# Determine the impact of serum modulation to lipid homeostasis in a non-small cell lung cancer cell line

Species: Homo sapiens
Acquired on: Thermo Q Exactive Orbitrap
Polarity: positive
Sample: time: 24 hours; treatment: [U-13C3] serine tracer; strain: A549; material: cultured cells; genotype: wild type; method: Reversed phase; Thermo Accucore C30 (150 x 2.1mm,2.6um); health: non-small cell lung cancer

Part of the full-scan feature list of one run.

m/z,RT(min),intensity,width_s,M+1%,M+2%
891.300,16.35,9.6e4,5,-,-
750.563,16.36,6.0e5,9,42,-
738.484,16.38,1.2e5,6,57,-
747.257,16.38,7.8e4,12,-,-
745.260,16.40,2.1e5,16,-,-
688.526,16.40,8.2e4,12,-,-
746.257,16.41,1.8e5,11,-,-
730.527,16.41,1.7e5,34,-,-
556.297,16.41,7.9e4,77,-,-
795.552,16.42,1.3e5,12,-,-
826.535,16.43,1.4e5,10,58,-
1170.745,16.43,1.1e5,5,-,-
864.574,16.43,9.2e4,8,-,-
1175.700,16.43,7.9e4,5,92,-
744.259,16.44,3.4e5,16,-,-
540.534,16.44,8.2e4,6,-,-
1153.720,16.45,1.4e5,6,64,35
709.608,16.47,1.6e5,6,-,-
781.498,16.47,8.7e4,8,-,-
854.568,16.48,5.6e5,8,56,24
716.521,16.48,2.4e5,34,39,-
742.477,16.48,1.6e5,20,44,-
766.538,16.48,1.0e5,11,-,-
744.562,16.48,9.0e4,21,-,-
390.336,16.49,8.0e4,5,-,-
930.264,16.50,7.7e4,7,-,-
554.392,16.53,1.9e5,18,-,-
891.299,16.53,1.1e5,8,-,-
764.196,16.55,9.9e4,17,-,-
553.389,16.56,5.5e5,16,-,-
634.479,16.56,3.6e5,12,36,-
650.511,16.56,3.3e5,11,-,-
756.480,16.56,9.2e4,5,-,-
250.038,16.56,9.1e4,375,-,-
729.543,16.57,5.2e5,5,-,-
540.503,16.57,3.4e5,6,35,-
776.518,16.57,1.4e5,9,-,-
734.497,16.57,1.4e5,6,60,-
451.450,16.57,1.2e5,6,-,-
712.515,16.57,7.9e4,5,-,-
569.361,16.58,8.4e4,6,-,-
624.592,16.59,1.3e5,10,43,-
651.515,16.59,1.3e5,12,-,-
437.435,16.59,7.7e4,8,-,-
763.198,16.60,2.1e5,16,-,-
356.068,16.60,1.1e5,342,-,-
576.464,16.60,8.2e4,23,-,-
642.628,16.61,1.2e5,10,51,-
880.584,16.61,1.1e5,12,-,-
794.491,16.61,8.1e4,23,-,-
763.275,16.62,8.5e4,4,-,-
708.553,16.63,2.7e5,24,-,-
832.570,16.63,1.8e5,35,55,-
367.376,16.63,1.7e5,25,-,-
784.462,16.63,1.3e5,20,-,-
735.571,16.63,9.3e4,21,-,-
762.505,16.63,9.0e4,8,54,-
680.523,16.65,7.8e4,27,-,-
676.527,16.66,2.6e5,12,44,-
709.557,16.66,1.4e5,15,-,-
341.360,16.66,1.0e5,26,-,-
794.554,16.67,3.3e5,10,38,-
700.234,16.67,2.8e5,11,55,-
569.382,16.67,1.1e5,13,-,-
662.475,16.67,8.2e4,7,-,-
811.481,16.68,1.1e5,20,-,-
721.557,16.69,2.4e5,10,29,-
564.430,16.69,1.7e5,15,-,-
340.357,16.70,4.5e5,28,-,-
1375.840,16.70,1.5e5,6,85,99
702.232,16.71,1.0e5,11,-,-
411.093,16.71,1.0e5,136,-,-
388.354,16.71,9.7e4,27,-,-
743.541,16.71,9.6e4,28,-,-
327.141,16.71,9.0e4,257,-,-
821.568,16.72,9.5e4,23,-,-
575.257,16.72,8.4e4,3,-,-
720.553,16.73,4.9e5,10,-,-
608.464,16.73,4.1e5,10,33,-
798.278,16.73,2.7e5,6,34,-
793.322,16.73,1.3e5,5,-,-
776.296,16.74,4.2e5,5,34,-
758.285,16.75,1.4e5,6,-,-
923.289,16.75,1.3e5,9,-,-
820.569,16.75,1.2e5,15,-,-
891.301,16.75,1.1e5,5,-,-
699.540,16.75,1.1e5,8,-,-
400.378,16.75,7.7e4,39,-,-
774.280,16.76,4.8e5,5,30,-
791.307,16.76,4.0e5,5,32,-
796.261,16.76,2.6e5,5,30,-
513.536,16.76,1.2e5,6,-,-
877.635,16.77,6.2e5,6,56,14
854.645,16.77,1.1e5,5,-,-
734.550,16.77,8.7e4,29,-,-
837.641,16.78,1.4e5,5,40,-
712.491,16.79,9.0e4,6,-,-
688.490,16.80,2.5e5,8,44,41
768.493,16.80,9.1e4,29,-,-
852.559,16.82,1.0e5,7,-,-
810.478,16.82,9.9e4,30,-,-
766.559,16.83,1.3e5,10,50,-
663.417,16.84,4.0e5,6,41,-
383.351,16.84,7.9e4,34,-,-
856.585,16.85,3.9e5,12,63,30
876.559,16.85,2.1e5,7,58,-
692.567,16.85,1.3e5,5,-,-
840.574,16.85,9.4e4,7,61,-
742.537,16.86,2.1e5,21,-,-
599.503,16.86,8.0e4,5,-,-
711.540,16.88,5.7e5,8,44,13
760.488,16.88,9.3e4,6,-,-
384.193,16.88,8.7e4,168,-,-
738.506,16.89,6.0e5,6,40,-
792.553,16.91,2.6e5,15,57,-
380.330,16.91,1.2e5,8,-,-
519.138,16.92,3.5e5,13,40,-
902.575,16.93,4.7e5,8,57,18
415.036,16.93,1.4e5,17,-,-
714.504,16.94,3.1e5,13,41,-
625.518,16.94,1.7e5,6,41,-
907.530,16.94,1.6e5,8,58,-
503.107,16.95,4.2e5,13,37,23
632.277,16.95,1.8e5,5,-,-
649.303,16.95,1.4e5,6,-,-
563.166,16.95,8.1e4,16,-,-
315.195,16.96,9.7e4,85,-,-
368.388,16.96,9.2e4,5,-,-
343.105,16.96,8.7e4,38,-,-
654.259,16.96,8.3e4,5,-,-
818.568,16.97,3.0e5,11,54,-
719.568,16.97,1.9e5,6,35,-
223.096,16.97,8.8e4,41,-,-
586.437,16.98,4.5e5,6,39,-
874.274,16.99,9.6e4,5,-,-
763.522,16.99,9.0e4,19,-,-
891.300,17.00,2.3e5,6,37,-
662.511,17.00,2.2e5,11,47,-
610.576,17.00,1.6e5,11,43,-
269.189,17.00,9.0e4,211,-,-
575.502,17.01,1.5e5,9,-,-
764.543,17.02,2.2e5,8,42,-
342.107,17.02,9.5e4,84,-,-
640.587,17.03,4.5e5,8,43,-
769.498,17.03,9.7e4,10,-,-
254.161,17.05,1.2e5,211,-,-
818.509,17.05,8.0e4,9,-,-
736.585,17.06,1.5e5,8,43,-
513.536,17.08,1.7e5,6,41,-
692.594,17.08,1.3e5,5,-,-
737.506,17.08,8.9e4,20,-,-
714.575,17.09,8.3e4,5,-,-
675.589,17.10,3.6e5,6,44,-
748.584,17.10,1.1e5,26,54,-
798.278,17.11,1.6e5,6,-,-
776.296,17.12,1.6e5,5,-,-
519.513,17.12,1.1e5,9,-,-
840.573,17.13,2.3e5,6,-,-
337.075,17.14,7.8e4,133,-,-
818.278,17.15,3.8e5,9,67,42
882.600,17.15,3.0e5,12,-,-
841.577,17.16,1.0e5,6,-,-
972.249,17.16,7.8e4,83,-,-
708.553,17.17,5.8e5,12,41,11
686.509,17.17,1.2e5,10,-,-
512.378,17.17,7.7e4,108,-,-
830.552,17.18,4.7e5,19,39,-
722.567,17.18,4.7e5,26,-,-
607.391,17.18,4.0e5,6,40,-
521.529,17.18,3.0e5,9,35,-
624.417,17.18,2.5e5,7,49,-
883.603,17.18,1.6e5,12,-,-
591.571,17.18,9.1e4,8,-,-
538.555,17.19,4.4e5,8,37,-
760.488,17.19,1.5e5,6,49,56
608.597,17.20,2.0e5,9,41,-
543.511,17.20,8.9e4,7,-,-
708.511,17.20,8.8e4,28,-,-
597.487,17.20,8.0e4,5,59,-
1215.744,17.20,7.8e4,5,-,-
689.531,17.21,1.2e5,31,-,-
790.558,17.22,1.3e5,6,-,-
551.539,17.23,1.1e5,9,-,-
601.519,17.23,7.7e4,6,-,-
261.087,17.24,3.1e5,187,-,-
568.565,17.24,2.7e5,8,38,-
721.546,17.24,1.3e5,26,-,-
285.100,17.24,8.5e4,85,-,-
466.534,17.25,4.4e5,6,32,-
573.521,17.25,1.7e5,7,43,-
786.503,17.26,2.3e5,7,53,45
845.589,17.26,9.8e4,6,-,-
688.527,17.27,2.8e5,32,-,-
339.289,17.28,8.6e4,14,-,-
299.200,17.28,8.5e4,177,-,-
808.486,17.28,8.5e4,4,-,-
696.496,17.29,3.2e5,7,43,-
691.573,17.29,2.6e5,9,-,-
750.563,17.29,1.7e5,13,44,-
623.503,17.29,1.0e5,9,-,-
406.138,17.29,9.7e4,204,-,-
638.607,17.30,1.1e5,9,-,-
322.174,17.31,8.2e4,186,-,-
685.435,17.31,7.8e4,31,-,-
693.581,17.32,1.3e5,9,-,-
793.577,17.32,1.2e5,17,-,-
541.290,17.32,1.0e5,17,-,-
702.506,17.32,1.0e5,6,-,-
556.441,17.32,8.9e4,171,-,-
380.241,17.32,8.8e4,85,-,-
737.588,17.32,8.0e4,3,-,-
223.063,17.33,5.0e5,323,-,-
540.503,17.33,1.4e5,6,-,-
692.577,17.33,1.2e5,9,-,-
698.358,17.33,1.1e5,60,-,-
287.200,17.33,8.6e4,35,-,-
477.477,17.34,1.0e5,35,-,-
886.509,17.34,9.6e4,6,-,-
654.602,17.34,7.8e4,7,-,-
712.525,17.35,1.5e5,13,47,-
810.532,17.36,2.0e5,9,-,-
768.492,17.36,8.9e4,9,-,-
300.061,17.36,8.3e4,52,-,-
792.574,17.37,3.0e5,18,-,-
722.568,17.37,1.4e5,6,-,-
738.542,17.37,9.5e4,8,-,-
1072.306,17.37,8.9e4,7,-,-
783.513,17.38,5.0e5,9,47,-
790.588,17.38,2.3e5,132,47,-
281.050,17.38,1.6e5,65,-,-
747.561,17.38,1.6e5,21,-,-
777.556,17.38,1.5e5,4,-,-
588.353,17.38,9.4e4,33,-,-
292.132,17.38,8.0e4,59,-,-
240.232,17.38,8.0e4,53,-,-
816.550,17.38,7.7e4,10,-,-
493.472,17.38,5.0e5,40,-,-
740.557,17.38,4.0e5,9,51,-
743.535,17.38,3.9e5,7,-,-
666.483,17.38,2.3e5,5,-,-
845.525,17.38,1.8e5,9,-,-
736.585,17.38,1.6e5,10,-,-
811.535,17.38,1.3e5,6,-,-
470.258,17.38,1.2e5,6,-,-
484.348,17.38,1.0e5,108,-,-
241.101,17.38,9.7e4,30,-,-
794.509,17.38,9.1e4,6,-,-
424.363,17.38,8.4e4,53,-,-
908.236,17.38,8.4e4,31,-,-
726.056,17.39,5.9e5,6,43,-
1077.842,17.39,3.5e5,6,77,-
714.562,17.39,3.4e5,9,81,-
794.546,17.39,3.2e5,6,56,-
1076.838,17.39,2.5e5,5,-,-
775.251,17.39,2.0e5,9,-,-
685.564,17.39,1.9e5,7,-,-
1065.849,17.39,1.7e5,5,131,-
767.064,17.39,1.4e5,5,-,-
350.326,17.39,1.4e5,61,-,-
695.629,17.39,1.4e5,7,-,-
556.441,17.39,1.3e5,6,-,-
1129.339,17.39,1.1e5,3,-,-
906.671,17.39,1.1e5,17,-,-
1120.332,17.39,1.0e5,5,-,-
760.460,17.39,9.8e4,7,-,-
560.468,17.39,8.3e4,36,-,-
425.310,17.39,8.1e4,46,-,-
822.583,17.40,3.4e5,10,-,-
672.487,17.40,2.0e5,5,-,-
753.542,17.40,1.6e5,6,-,-
963.654,17.40,1.5e5,4,-,-
768.043,17.40,1.5e5,6,-,-
1105.816,17.40,9.9e4,4,154,-
844.523,17.41,3.3e5,8,-,-
766.573,17.41,2.5e5,11,-,-
1079.827,17.41,2.5e5,3,-,-
1009.826,17.41,2.2e5,6,82,49
941.671,17.41,1.9e5,5,-,-
796.575,17.41,1.8e5,16,-,-
343.295,17.41,1.5e5,51,-,-
785.511,17.41,1.5e5,6,-,-
481.156,17.41,1.2e5,10,-,-
276.950,17.41,1.0e5,6,-,-
742.532,17.42,5.6e5,11,-,-
793.541,17.42,5.3e5,8,-,-
1077.340,17.42,3.3e5,6,81,-
1078.316,17.42,2.4e5,6,137,-
338.144,17.42,1.2e5,121,-,-
496.275,17.42,8.8e4,174,-,-
777.052,17.43,2.0e5,6,-,-
776.250,17.43,1.7e5,6,-,-
594.160,17.43,1.3e5,29,-,-
600.467,17.43,1.2e5,24,-,-
333.299,17.43,1.1e5,23,-,-
891.298,17.43,9.8e4,5,-,-
833.240,17.43,8.0e4,35,-,-
855.568,17.44,5.7e5,10,-,-
716.045,17.44,5.7e5,6,75,-
774.251,17.44,3.4e5,7,-,-
1067.328,17.44,1.8e5,5,129,-
1081.307,17.44,1.6e5,3,-,-
827.614,17.44,1.4e5,8,-,-
679.546,17.44,1.3e5,9,-,-
413.119,17.44,9.5e4,5,-,-
790.061,17.44,8.9e4,6,-,-
1079.800,17.45,2.2e5,5,115,-
630.331,17.45,1.5e5,7,-,-
1069.311,17.45,1.4e5,5,125,-
813.536,17.45,1.4e5,9,-,-
371.326,17.45,1.2e5,32,-,-
788.571,17.45,1.0e5,13,-,-
858.600,17.46,6.1e5,21,63,-
796.505,17.46,5.1e5,9,52,-
786.476,17.46,3.2e5,7,-,-
355.283,17.46,1.7e5,6,-,-
870.539,17.46,1.5e5,4,-,-
549.413,17.46,1.4e5,10,-,-
273.339,17.46,1.4e5,8,-,-
249.133,17.46,1.1e5,234,-,-
322.174,17.46,9.6e4,5,-,-
861.530,17.46,9.2e4,6,-,-
717.527,17.47,4.9e5,6,98,-
729.021,17.47,3.1e5,6,-,-
762.529,17.47,2.7e5,3,-,-
944.634,17.47,2.7e5,6,-,-
1012.789,17.47,1.8e5,8,67,-
417.729,17.47,1.8e5,113,-,-
399.250,17.47,1.0e5,7,-,-
848.599,17.47,9.9e4,10,-,-
676.525,17.48,3.4e5,11,53,-
856.569,17.48,2.1e5,10,-,-
1080.803,17.48,1.9e5,5,-,-
669.445,17.48,1.5e5,8,-,-
818.588,17.48,1.4e5,14,-,-
443.340,17.48,1.2e5,15,-,-
484.346,17.48,1.2e5,3,-,-
538.144,17.48,1.1e5,4,-,-
790.536,17.48,1.0e5,4,-,-
849.631,17.48,9.5e4,6,-,-
1093.310,17.49,2.4e5,5,-,-
559.423,17.49,2.3e5,13,-,-
378.211,17.49,1.1e5,4,-,-
731.040,17.50,6.0e5,6,-,-
740.044,17.50,2.7e5,7,119,-
762.410,17.50,2.6e5,16,-,-
1082.319,17.50,2.2e5,5,-,-
596.167,17.50,2.0e5,11,-,-
860.602,17.50,2.0e5,20,-,-
788.474,17.50,1.8e5,11,-,-
781.051,17.50,1.4e5,8,-,-
787.479,17.50,1.3e5,10,-,-
1271.057,17.51,3.1e5,4,78,-
1249.074,17.51,2.6e5,5,73,-
1096.306,17.51,2.5e5,5,165,-
729.555,17.51,2.4e5,5,-,-
494.475,17.51,1.9e5,27,-,-
1137.280,17.51,1.3e5,5,-,-
271.311,17.52,3.9e5,5,-,-
661.525,17.52,2.3e5,6,-,-
786.538,17.52,1.8e5,6,-,-
508.528,17.52,1.7e5,5,-,-
732.775,17.52,1.4e5,5,-,-
512.378,17.52,1.4e5,3,-,-
906.670,17.52,1.1e5,7,-,-
1297.073,17.53,6.2e5,5,72,34
811.286,17.53,5.2e5,9,-,-
742.026,17.53,4.9e5,7,-,-
524.530,17.53,4.2e5,6,-,-
717.561,17.53,3.0e5,9,-,-
823.586,17.53,1.7e5,12,-,-
1094.288,17.53,1.6e5,7,106,-
1083.801,17.53,1.3e5,6,-,-
1275.090,17.54,4.6e5,6,124,51
1106.317,17.54,2.7e5,6,-,-
794.259,17.54,2.6e5,6,-,-
758.283,17.54,2.5e5,8,-,-
507.525,17.54,2.5e5,7,-,-
846.597,17.54,2.2e5,6,-,-
761.630,17.54,2.2e5,7,-,-
556.172,17.54,1.5e5,426,-,-
342.107,17.54,1.1e5,5,-,-
812.492,17.55,5.7e5,18,66,-
1107.298,17.55,2.8e5,7,159,-
729.056,17.55,2.4e5,11,-,-
816.504,17.55,1.8e5,9,-,-
1094.825,17.55,1.4e5,4,122,-
689.557,17.55,1.3e5,5,-,-
600.466,17.55,9.9e4,7,-,-
618.325,17.55,8.9e4,5,-,-
821.586,17.56,3.3e5,22,-,-
372.100,17.56,1.7e5,127,-,-
698.357,17.56,1.6e5,6,-,-
623.502,17.56,1.5e5,6,-,-
909.237,17.56,1.0e5,6,-,-
1109.315,17.57,6.2e5,6,87,-
760.625,17.57,4.5e5,5,-,-
823.525,17.57,3.8e5,14,32,-
970.650,17.57,3.4e5,16,74,-
767.529,17.57,3.3e5,6,-,-
245.246,17.57,3.3e5,18,-,-
